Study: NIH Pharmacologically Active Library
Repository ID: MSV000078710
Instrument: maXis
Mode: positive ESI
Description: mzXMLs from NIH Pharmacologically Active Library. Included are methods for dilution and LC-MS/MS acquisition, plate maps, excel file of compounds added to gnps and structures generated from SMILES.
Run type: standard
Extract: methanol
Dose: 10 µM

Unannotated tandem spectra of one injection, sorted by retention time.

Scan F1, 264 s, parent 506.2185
{"mz_array": [86.883, 91.058, 107.961, 123.113, 129.067, 170.074, 174.126, 184.063, 184.856, 190.951, 192.142, 215.121, 226.083, 240.085, 243.088, 252.137, 253.071, 254.082, 255.090, 256.084, 265.087, 268.093, 268.122, 269.104, 270.065, 270.108, 273.086, 273.938, 283.075, 298.099, 299.101, 302.109, 313.104, 315.099, 316.096, 414.824], "intensity_array": [8.7, 33.6, 8.1, 8.1, 8.7, 8.6, 87.8, 8.7, 8.7, 8.9, 9.3, 8.2, 20.9, 8.6, 10.1, 10.1, 9.1, 21.8, 9.4, 8.4, 8.4, 14.2, 11.0, 34.5, 13.0, 15.3, 9.6, 9.1, 11.5, 22.0, 11.7, 12.3, 9.1, 100.0, 14.2, 8.2]}

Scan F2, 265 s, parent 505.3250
{"mz_array": [91.056, 100.964, 103.069, 134.988, 174.126, 192.149, 198.898, 210.089, 211.102, 244.880, 251.187, 264.043, 268.119, 269.102, 273.915, 279.910, 283.086, 285.694, 298.099, 301.106, 310.844, 311.153, 313.214, 315.103, 318.172, 318.900, 323.083, 331.215, 350.379, 362.016, 385.185, 447.506, 456.043, 477.795, 487.322, 505.332], "intensity_array": [5.8, 3.5, 5.1, 3.1, 3.9, 4.8, 3.3, 3.5, 4.2, 3.4, 3.4, 3.0, 3.4, 3.3, 3.5, 3.0, 3.0, 3.3, 3.1, 3.5, 3.4, 4.4, 4.4, 4.6, 3.4, 3.1, 3.6, 3.3, 4.8, 3.5, 3.4, 3.8, 3.0, 3.0, 4.0, 100.0]}

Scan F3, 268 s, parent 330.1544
{"mz_array": [49.898, 56.991, 59.985, 63.891, 71.016, 86.872, 96.022, 117.989, 126.964, 140.989, 143.039, 146.851, 153.976, 156.075, 159.179, 165.069, 165.977, 166.076, 167.075, 168.076, 177.083, 183.085, 185.118, 186.119, 193.085, 199.024, 201.045, 202.052, 203.044, 221.028, 244.130, 251.048, 256.881, 287.156, 288.889, 296.825], "intensity_array": [8.3, 7.1, 5.5, 11.9, 6.2, 9.0, 5.5, 7.6, 6.2, 6.4, 6.9, 9.6, 6.7, 6.5, 6.0, 71.3, 6.0, 100.0, 14.3, 8.1, 9.2, 5.7, 8.5, 8.3, 9.6, 6.4, 25.8, 13.1, 5.8, 8.9, 8.0, 7.1, 5.7, 6.5, 6.2, 8.7]}

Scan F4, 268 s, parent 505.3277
{"mz_array": [98.970, 165.068, 168.986, 184.166, 189.140, 210.060, 238.875, 240.116, 246.865, 249.172, 254.075, 281.114, 290.681, 301.127, 312.003, 336.061, 344.897, 368.880, 430.925, 451.992, 490.244, 490.949, 503.314, 505.332], "intensity_array": [6.3, 14.7, 11.9, 12.6, 13.7, 12.3, 9.1, 7.4, 9.5, 15.8, 18.2, 11.2, 12.3, 12.6, 15.8, 19.7, 12.3, 8.8, 12.3, 8.8, 10.5, 13.0, 13.7, 100.0]}

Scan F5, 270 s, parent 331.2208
{"mz_array": [91.053, 105.068, 117.068, 119.087, 121.065, 123.081, 129.073, 131.084, 133.101, 137.095, 142.078, 145.101, 147.080, 147.118, 149.096, 157.099, 159.116, 161.096, 161.129, 163.108, 166.077, 170.107, 171.117, 183.114, 185.131, 199.143, 201.044, 211.109, 215.138, 227.148, 237.160, 239.141, 251.179, 254.193, 271.207, 295.205], "intensity_array": [33.2, 48.5, 29.5, 52.9, 46.0, 100.0, 24.0, 39.6, 38.5, 25.1, 21.7, 66.3, 22.6, 24.0, 41.2, 25.3, 45.1, 23.7, 20.1, 27.0, 43.7, 25.6, 36.5, 29.5, 25.9, 23.1, 37.6, 21.7, 22.3, 22.0, 35.9, 24.5, 35.1, 31.5, 21.7, 30.9]}

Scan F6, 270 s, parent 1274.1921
{"mz_array": [103.085, 129.053, 132.981, 179.166, 353.209, 354.217, 371.219, 372.228, 429.204, 559.786, 567.199, 608.050, 615.069, 628.868, 643.729, 683.443, 684.409, 780.950, 802.985, 826.980, 835.381, 854.886, 881.044, 884.249, 926.928, 932.609, 943.987, 944.157, 944.989, 945.099, 946.026, 947.009, 948.676, 997.216, 1008.157, 1196.631], "intensity_array": [15.6, 13.7, 17.9, 21.7, 63.7, 43.9, 26.0, 19.8, 15.1, 19.3, 16.5, 14.6, 17.5, 15.6, 20.3, 18.9, 13.2, 16.5, 31.1, 13.2, 17.5, 18.9, 12.7, 18.9, 16.5, 18.4, 100.0, 17.5, 55.7, 18.4, 21.2, 17.0, 18.4, 16.5, 14.1, 13.7]}

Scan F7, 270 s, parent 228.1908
{"mz_array": [70.959, 95.087, 97.967, 116.049, 118.030, 120.039, 128.042, 130.027, 132.039, 138.968, 142.000, 142.061, 142.093, 146.010, 146.056, 148.950, 154.067, 156.040, 157.813, 158.099, 162.056, 170.064, 172.076, 172.097, 173.075, 174.053, 175.057, 178.915, 186.056, 186.081, 187.100, 188.065, 188.087, 189.077, 197.108, 200.109], "intensity_array": [22.5, 19.1, 18.5, 30.9, 29.8, 24.2, 18.0, 24.7, 21.4, 20.8, 27.0, 26.4, 22.5, 23.0, 20.8, 28.7, 27.5, 23.6, 28.7, 44.4, 25.3, 24.2, 29.8, 21.9, 31.5, 100.0, 19.1, 20.2, 24.7, 23.6, 24.2, 44.9, 30.9, 21.4, 30.9, 23.0]}

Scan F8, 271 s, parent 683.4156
{"mz_array": [60.079, 128.956, 168.133, 187.120, 193.050, 216.062, 220.094, 228.202, 238.977, 265.074, 313.199, 341.174, 341.869, 349.143, 352.420, 353.208, 353.261, 353.378, 354.207, 355.195, 356.080, 371.221, 371.265, 372.216, 373.234, 389.226, 429.212, 453.216, 459.104, 515.789, 524.322, 525.322, 533.790, 533.830, 631.672, 648.835], "intensity_array": [4.2, 4.1, 4.7, 4.8, 6.0, 3.9, 4.3, 6.5, 4.1, 4.5, 4.3, 4.5, 4.1, 4.0, 4.1, 100.0, 4.0, 3.9, 24.2, 3.9, 4.0, 33.0, 5.0, 13.2, 7.5, 5.1, 3.9, 4.2, 3.9, 3.9, 4.4, 5.7, 4.3, 12.4, 5.1, 3.9]}

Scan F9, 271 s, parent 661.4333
{"mz_array": [97.069, 111.006, 121.064, 137.100, 144.071, 149.095, 159.096, 163.111, 170.989, 173.128, 174.135, 177.150, 183.934, 189.127, 191.142, 197.134, 199.145, 201.125, 205.170, 229.158, 237.162, 252.190, 253.192, 255.177, 258.815, 266.008, 267.177, 271.208, 272.204, 295.206, 297.195, 313.213, 314.221, 331.225, 331.280, 332.229], "intensity_array": [7.3, 8.0, 19.5, 8.0, 8.7, 11.7, 8.0, 7.7, 8.4, 14.7, 18.2, 7.6, 7.7, 10.0, 7.6, 12.9, 10.2, 11.7, 7.7, 8.7, 9.0, 14.0, 17.0, 12.0, 7.9, 7.9, 12.0, 17.2, 11.2, 18.9, 7.6, 42.4, 9.3, 100.0, 10.0, 67.7]}

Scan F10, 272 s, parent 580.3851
{"mz_array": [83.110, 157.981, 159.061, 163.113, 222.846, 230.898, 231.140, 244.843, 246.151, 250.178, 251.140, 251.180, 252.104, 252.173, 253.096, 253.175, 284.192, 301.075, 334.203, 337.168, 345.892, 354.212, 380.166, 408.858, 414.658, 414.735, 425.189, 433.186, 464.180, 475.266, 520.161, 528.799, 533.804, 549.353, 577.248, 578.256], "intensity_array": [6.9, 5.8, 5.5, 6.6, 6.2, 5.5, 5.1, 5.6, 6.6, 100.0, 7.3, 48.7, 20.3, 5.5, 6.6, 8.0, 6.0, 5.6, 5.8, 5.2, 5.5, 5.9, 6.5, 6.3, 5.2, 6.2, 5.5, 6.5, 6.2, 5.5, 5.6, 5.2, 5.5, 6.0, 11.1, 12.5]}

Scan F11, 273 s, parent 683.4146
{"mz_array": [298.185, 353.208, 354.212, 355.211, 371.218, 372.224, 533.314, 533.818, 534.319], "intensity_array": [2.2, 100.0, 20.3, 4.7, 18.5, 6.7, 2.1, 2.5, 2.3]}

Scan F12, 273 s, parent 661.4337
{"mz_array": [121.061, 123.081, 127.071, 133.100, 143.082, 159.117, 161.131, 163.108, 175.110, 177.125, 185.132, 189.125, 189.162, 211.144, 213.127, 213.159, 225.123, 231.172, 239.143, 243.172, 251.177, 253.158, 253.193, 255.173, 269.202, 270.199, 271.205, 272.207, 277.195, 295.204, 296.211, 313.215, 314.216, 331.226, 332.229, 333.230], "intensity_array": [10.2, 11.5, 5.0, 6.2, 4.5, 6.7, 4.9, 4.6, 5.9, 4.5, 4.3, 7.7, 4.8, 5.1, 5.5, 4.9, 4.8, 6.4, 4.5, 5.9, 5.9, 5.1, 10.7, 8.7, 4.8, 5.4, 20.9, 8.9, 5.5, 38.6, 9.2, 48.6, 15.9, 100.0, 26.1, 4.9]}
